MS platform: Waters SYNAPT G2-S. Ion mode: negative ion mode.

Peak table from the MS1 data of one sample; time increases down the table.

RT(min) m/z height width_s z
5.61 283.050 6.8e2 28 -
5.61 271.115 6.7e2 12 -
5.61 281.149 6.3e2 20 -
5.61 495.220 5.4e2 20 -
5.61 397.146 5.3e2 23 -
5.69 186.929 3.4e2 68 -
5.69 525.233 2.6e2 23 -
5.75 265.105 1.4e3 32 -
5.75 363.199 9.9e2 25 -
5.75 451.120 6.8e2 33 -
5.81 229.017 1.2e3 28 -
5.81 325.127 8.7e2 24 -
5.81 334.131 7.7e2 25 -
5.81 156.111 4.1e2 36 -
5.81 207.930 2.7e2 64 -
5.81 443.152 2.4e2 25 -
5.89 453.135 9.6e2 28 -
5.89 407.132 4.1e2 23 -
5.89 146.938 2.2e2 48 -
5.94 295.154 1.3e3 25 -
6.02 349.149 1.3e3 12 -
6.02 471.183 9.9e2 44 -
6.02 419.186 7.7e2 21 -
6.02 231.159 5.6e2 25 -
6.02 336.149 4.5e2 33 -
6.08 745.222 1.5e3 25 -
6.08 678.238 1.2e3 25 -
6.08 497.233 1.1e3 42 -
6.08 228.009 1.0e3 28 -
6.08 251.128 9.9e2 28 -
6.08 229.144 9.6e2 52 -
6.08 671.220 9.4e2 25 -
6.16 199.134 1.4e3 25 -
6.16 479.149 7.7e2 45 -
6.16 297.133 7.2e2 20 -
6.22 386.151 1.5e3 29 -
6.22 375.200 8.9e2 49 -
6.22 421.150 8.0e2 28 -
6.22 283.154 5.4e2 24 -
6.22 327.107 5.2e2 40 -
